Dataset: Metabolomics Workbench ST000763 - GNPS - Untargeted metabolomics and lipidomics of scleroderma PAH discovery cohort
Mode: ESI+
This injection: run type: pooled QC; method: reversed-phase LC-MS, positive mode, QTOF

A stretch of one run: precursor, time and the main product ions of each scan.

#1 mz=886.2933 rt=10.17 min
Big peaks (> 33 %) | 581.836, 886.292
Mid-size peaks (8–33 %) | 564.510, 613.891, 867.835, 877.720
Small peaks (≤ 8 %) | 563.508, 565.511, 575.509, 868.851

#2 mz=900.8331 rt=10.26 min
Big peaks (> 33 %) | 600.506, 601.511, 602.521, 603.526, 604.537, 605.540, 883.765
Mid-size peaks (8–33 %) | 577.511, 599.500, 627.526

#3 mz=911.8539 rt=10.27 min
Big peaks (> 33 %) | 589.516, 590.521, 893.849, 894.762
Mid-size peaks (8–33 %) | 564.507, 592.539, 612.506, 614.521, 624.507, 829.717

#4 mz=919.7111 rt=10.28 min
Big peaks (> 33 %) | 88.114, 919.711
Mid-size peaks (8–33 %) | 89.117, 604.538
Small peaks (≤ 8 %) | 576.503, 603.534, 853.729, 916.913

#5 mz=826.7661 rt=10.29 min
Big peaks (> 33 %) | 826.768
Mid-size peaks (8–33 %) | 525.478, 526.483, 551.495, 552.496, 553.500, 580.530
Small peaks (≤ 8 %) | 524.473, 579.527, 581.534

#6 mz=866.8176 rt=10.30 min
Big peaks (> 33 %) | 866.811
Mid-size peaks (8–33 %) | 88.113
Small peaks (≤ 8 %) | 523.471, 524.483, 549.468, 551.506, 579.523, 579.543, 584.479, 607.580

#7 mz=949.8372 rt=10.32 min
Big peaks (> 33 %) | 603.533, 604.539, 627.531, 628.536, 648.505, 932.778
Mid-size peaks (8–33 %) | 341.302, 647.505, 650.522, 652.534

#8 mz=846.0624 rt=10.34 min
Big peaks (> 33 %) | 523.470, 549.477, 549.514, 551.500, 577.513
Mid-size peaks (8–33 %) | 264.269, 265.277, 828.808

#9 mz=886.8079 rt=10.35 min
Big peaks (> 33 %) | 587.502, 589.516, 591.532, 599.502, 868.844
Mid-size peaks (8–33 %) | 575.500, 577.517, 601.516, 613.517, 869.755

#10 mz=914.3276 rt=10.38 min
Big peaks (> 33 %) | 609.866, 610.873, 611.879, 914.326
Mid-size peaks (8–33 %) | 612.886, 613.891
Small peaks (≤ 8 %) | 608.860, 614.896

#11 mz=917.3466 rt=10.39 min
Big peaks (> 33 %) | 612.884, 613.891, 917.343
Mid-size peaks (8–33 %) | 611.880, 614.896

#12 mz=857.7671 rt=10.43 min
Big peaks (> 33 %) | 857.757
Mid-size peaks (8–33 %) | 601.515
Small peaks (≤ 8 %) | 536.505, 551.498, 573.481, 575.505, 577.525, 579.541, 762.515, 839.749

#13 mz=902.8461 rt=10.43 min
Big peaks (> 33 %) | 600.507, 601.513, 602.521, 603.526, 604.537, 605.540, 885.781
Mid-size peaks (8–33 %) | 578.523, 628.537, 629.542

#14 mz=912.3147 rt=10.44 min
Big peaks (> 33 %) | 591.536, 894.860, 912.314
Mid-size peaks (8–33 %) | 607.854, 608.862, 609.868, 610.875, 613.520, 625.520, 895.771

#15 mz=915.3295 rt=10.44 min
Big peaks (> 33 %) | 611.880, 915.335
Mid-size peaks (8–33 %) | 610.874, 612.884
Small peaks (≤ 8 %) | 592.537, 593.538, 609.864, 613.892, 614.896, 896.870

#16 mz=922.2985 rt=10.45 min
Big peaks (> 33 %) | 922.301
Small peaks (≤ 8 %) | 575.506, 577.522, 601.518, 615.896, 616.893, 617.906, 649.531

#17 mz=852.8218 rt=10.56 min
Big peaks (> 33 %) | 552.505, 553.509, 578.522, 579.525
Mid-size peaks (8–33 %) | 551.501, 577.518
Small peaks (≤ 8 %) | 550.492, 581.534, 607.559, 835.760

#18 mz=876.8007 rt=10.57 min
Big peaks (> 33 %) | 577.515, 603.530, 876.797
Mid-size peaks (8–33 %) | 265.252, 575.501, 578.533, 579.526, 605.526, 859.773
Small peaks (≤ 8 %) | 579.089

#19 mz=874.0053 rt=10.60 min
Big peaks (> 33 %) | 575.497, 576.509, 599.503, 600.509, 856.753
Mid-size peaks (8–33 %) | 369.356, 573.486, 574.491, 578.520, 601.522

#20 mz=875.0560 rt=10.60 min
Big peaks (> 33 %) | 575.503, 577.519, 601.518
Mid-size peaks (8–33 %) | 857.755
Small peaks (≤ 8 %) | 603.535, 839.742

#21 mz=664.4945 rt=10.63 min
Big peaks (> 33 %) | 369.353
Mid-size peaks (8–33 %) | 259.240, 552.322, 629.524
Small peaks (≤ 8 %) | 147.117, 203.177, 496.256, 608.381, 608.403, 629.541

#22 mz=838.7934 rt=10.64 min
Big peaks (> 33 %) | 565.517, 838.783
Mid-size peaks (8–33 %) | 537.486, 551.502, 579.534
Small peaks (≤ 8 %) | 593.548

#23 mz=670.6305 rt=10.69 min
Big peaks (> 33 %) | 370.356, 371.358, 372.362, 670.630
Mid-size peaks (8–33 %) | 369.352, 373.366
Small peaks (≤ 8 %) | 149.136, 162.136, 163.144, 245.219

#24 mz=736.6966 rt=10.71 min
Big peaks (> 33 %) | 88.114, 701.574, 736.691
Mid-size peaks (8–33 %) | 431.278, 683.558
Small peaks (≤ 8 %) | 88.077, 179.003, 369.348, 719.569, 719.587

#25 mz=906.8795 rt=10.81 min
Big peaks (> 33 %) | 577.518, 604.538, 605.543, 606.552, 607.557, 633.578
Mid-size peaks (8–33 %) | 603.535, 608.570, 609.571, 889.813

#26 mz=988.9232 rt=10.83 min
Big peaks (> 33 %) | 988.923
Mid-size peaks (8–33 %) | 102.129
Small peaks (≤ 8 %) | 88.114, 579.532, 871.796, 872.769, 928.722, 953.815, 971.728, 971.850

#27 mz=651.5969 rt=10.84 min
Big peaks (> 33 %) | 651.603
Mid-size peaks (8–33 %) | 363.323, 369.352
Small peaks (≤ 8 %) | 81.071, 175.146, 233.230, 243.209, 263.238, 287.272, 375.332

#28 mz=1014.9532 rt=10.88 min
Big peaks (> 33 %) | 102.130, 1014.964
Mid-size peaks (8–33 %) | 88.111, 669.604, 871.787, 997.849, 997.881
Small peaks (≤ 8 %) | 116.147, 429.374, 717.619

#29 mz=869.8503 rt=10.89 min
Big peaks (> 33 %) | 580.538, 581.541, 582.544
Mid-size peaks (8–33 %) | 579.533

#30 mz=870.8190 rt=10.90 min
Big peaks (> 33 %) | 870.822
Mid-size peaks (8–33 %) | 580.538, 581.540, 582.543, 583.547
Small peaks (≤ 8 %) | 573.486, 575.500, 579.528, 599.495, 853.728

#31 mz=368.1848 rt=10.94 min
Big peaks (> 33 %) | 88.114, 102.130, 259.245, 280.097
Mid-size peaks (8–33 %) | 214.160, 281.097, 281.110, 281.157, 285.111, 351.039

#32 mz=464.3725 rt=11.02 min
Big peaks (> 33 %) | 74.099, 464.370
Small peaks (≤ 8 %) | 88.113, 102.128, 263.124, 381.213, 405.218, 447.121, 447.362

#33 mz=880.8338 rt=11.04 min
Big peaks (> 33 %) | 579.532, 880.827
Mid-size peaks (8–33 %) | 607.562
Small peaks (≤ 8 %) | 495.442, 523.470, 551.502, 578.523, 580.532, 581.535, 606.553

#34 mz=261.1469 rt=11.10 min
Big peaks (> 33 %) | 98.976, 141.001, 141.048, 201.065, 242.975
Mid-size peaks (8–33 %) | 99.976, 99.986, 140.007, 160.038, 200.954

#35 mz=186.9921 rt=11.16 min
Big peaks (> 33 %) | 104.995, 127.955, 169.965, 186.994
Mid-size peaks (8–33 %) | 85.945, 110.952, 145.098
Small peaks (≤ 8 %) | 60.082, 102.131, 145.961

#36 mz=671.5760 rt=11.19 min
Big peaks (> 33 %) | 671.573
Mid-size peaks (8–33 %) | 369.352, 370.356
Small peaks (≤ 8 %) | 135.119, 147.117, 161.130, 303.228, 371.362, 398.392

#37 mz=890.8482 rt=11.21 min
Big peaks (> 33 %) | 593.586, 617.585, 890.841
Mid-size peaks (8–33 %) | 575.502, 591.571, 603.537, 645.618, 873.824
Small peaks (≤ 8 %) | 589.554, 619.604

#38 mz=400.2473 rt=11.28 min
Big peaks (> 33 %) | 88.114, 400.252
Mid-size peaks (8–33 %) | 339.971
Small peaks (≤ 8 %) | 133.088, 271.152, 279.936, 313.191

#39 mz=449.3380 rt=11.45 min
Big peaks (> 33 %) | 59.063, 449.343
Small peaks (≤ 8 %) | 84.083, 88.118, 102.128, 320.941, 323.206, 366.174, 366.212, 372.059

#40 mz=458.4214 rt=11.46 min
Big peaks (> 33 %) | 88.114, 458.421
Mid-size peaks (8–33 %) | 102.128, 338.202, 397.292, 398.302, 441.325
Small peaks (≤ 8 %) | 286.175, 315.176, 423.375

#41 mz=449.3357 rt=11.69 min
Big peaks (> 33 %) | 59.063, 449.340
Small peaks (≤ 8 %) | 88.113, 102.128, 279.152, 366.194, 366.213, 389.174, 414.287

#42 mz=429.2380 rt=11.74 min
Big peaks (> 33 %) | 165.091, 429.240
Mid-size peaks (8–33 %) | 88.114, 163.112, 205.121
Small peaks (≤ 8 %) | 102.129, 149.096, 177.091, 191.107, 401.343

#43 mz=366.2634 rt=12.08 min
Big peaks (> 33 %) | 88.113, 279.093
Mid-size peaks (8–33 %) | 201.046, 366.263
Small peaks (≤ 8 %) | 223.107, 282.182, 283.178, 324.190, 331.254

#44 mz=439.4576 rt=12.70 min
Big peaks (> 33 %) | 88.113, 439.463
Mid-size peaks (8–33 %) | 102.129, 338.206, 352.199, 352.358, 422.219, 422.344
Small peaks (≤ 8 %) | 352.224, 421.229

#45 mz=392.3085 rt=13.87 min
Big peaks (> 33 %) | 149.024, 150.027
Mid-size peaks (8–33 %) | 167.034
Small peaks (≤ 8 %) | 57.073, 71.088, 113.133, 168.038, 262.152, 279.159, 280.163

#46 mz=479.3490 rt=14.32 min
Big peaks (> 33 %) | 88.114
Mid-size peaks (8–33 %) | 89.117

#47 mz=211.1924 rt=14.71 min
Big peaks (> 33 %) | 88.113
Mid-size peaks (8–33 %) | 127.054, 169.096, 211.193
Small peaks (≤ 8 %) | 127.956, 149.059, 169.118, 169.965

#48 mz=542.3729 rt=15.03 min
Big peaks (> 33 %) | 225.006, 507.334, 542.372
Mid-size peaks (8–33 %) | 196.974, 235.025, 253.040, 477.288, 525.339, 525.391
Small peaks (≤ 8 %) | 495.299

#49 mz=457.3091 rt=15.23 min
Big peaks (> 33 %) | 397.294
Mid-size peaks (8–33 %) | 88.114, 173.043, 285.166, 440.268
Small peaks (≤ 8 %) | 102.130, 155.030, 180.982, 198.993, 396.991

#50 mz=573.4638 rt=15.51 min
Big peaks (> 33 %) | 573.463
Mid-size peaks (8–33 %) | 59.063
Small peaks (≤ 8 %) | 88.114, 128.955, 252.984, 253.981, 356.285, 412.347, 513.196, 556.422

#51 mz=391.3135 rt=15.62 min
Big peaks (> 33 %) | 149.024
Mid-size peaks (8–33 %) | 167.034
Small peaks (≤ 8 %) | 57.073, 71.088, 113.133, 261.149, 279.160

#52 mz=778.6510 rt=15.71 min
Big peaks (> 33 %) | 743.621, 778.656
Mid-size peaks (8–33 %) | 221.048, 473.330, 725.607, 761.632
Small peaks (≤ 8 %) | 116.144, 193.014, 461.292, 713.574

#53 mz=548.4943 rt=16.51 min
Big peaks (> 33 %) | 149.060, 419.353, 475.415
Mid-size peaks (8–33 %) | 107.050, 167.071, 531.477
Small peaks (≤ 8 %) | 102.128, 163.112, 219.175, 489.251

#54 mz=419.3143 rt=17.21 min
Big peaks (> 33 %) | 149.023, 419.314
Mid-size peaks (8–33 %) | 71.089, 88.114, 127.149, 275.165, 293.176, 336.200, 358.950
Small peaks (≤ 8 %) | 340.940

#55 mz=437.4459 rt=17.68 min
Big peaks (> 33 %) | 88.113, 392.286, 437.448
Mid-size peaks (8–33 %) | 149.023, 150.026, 256.963, 350.343, 377.191, 377.243
Small peaks (≤ 8 %) | 350.221

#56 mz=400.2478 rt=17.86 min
Big peaks (> 33 %) | 88.113, 400.248
Small peaks (≤ 8 %) | 74.099, 164.922, 271.151, 337.934, 382.316, 383.284

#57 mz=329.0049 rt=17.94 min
Big peaks (> 33 %) | 98.986, 174.992, 253.001, 329.005
Mid-size peaks (8–33 %) | 164.919, 176.986, 250.997, 268.975, 312.161
Small peaks (≤ 8 %) | 88.115

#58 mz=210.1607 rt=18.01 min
Big peaks (> 33 %) | 126.068, 168.114, 193.148, 210.158
Mid-size peaks (8–33 %) | 109.045, 150.110, 151.086, 168.994, 175.092
Small peaks (≤ 8 %) | 151.051

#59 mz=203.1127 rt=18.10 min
Big peaks (> 33 %) | 83.000, 101.009, 143.056, 203.114
Mid-size peaks (8–33 %) | 143.020
Small peaks (≤ 8 %) | 101.952, 128.952, 161.064, 161.096, 173.108

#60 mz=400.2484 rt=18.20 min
Big peaks (> 33 %) | 88.114, 400.249
Mid-size peaks (8–33 %) | 271.155, 339.966, 339.989
Small peaks (≤ 8 %) | 88.083, 257.970, 299.169, 339.908, 355.103

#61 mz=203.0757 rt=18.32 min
Big peaks (> 33 %) | 82.999, 101.009, 143.055
Mid-size peaks (8–33 %) | 143.020, 203.078
Small peaks (≤ 8 %) | 101.951, 102.091, 105.068, 116.070, 173.107

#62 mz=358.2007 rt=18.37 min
Big peaks (> 33 %) | 256.965, 341.094
Mid-size peaks (8–33 %) | 358.202
Small peaks (≤ 8 %) | 98.976, 152.064, 228.094, 229.041, 247.054, 297.987, 313.144

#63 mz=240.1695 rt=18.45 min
Big peaks (> 33 %) | 85.042, 127.086
Mid-size peaks (8–33 %) | 114.029, 180.978, 198.094, 198.119, 223.116
Small peaks (≤ 8 %) | 84.082, 156.071, 223.102

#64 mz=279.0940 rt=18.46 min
Big peaks (> 33 %) | 98.976, 158.996, 159.032, 279.094
Mid-size peaks (8–33 %) | 149.023, 201.046, 219.054, 219.091
Small peaks (≤ 8 %) | 54.989, 219.016

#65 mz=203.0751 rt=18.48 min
Big peaks (> 33 %) | 82.999, 101.009, 143.055
Mid-size peaks (8–33 %) | 143.019, 203.075
Small peaks (≤ 8 %) | 101.952, 111.005, 125.026, 161.068, 161.969
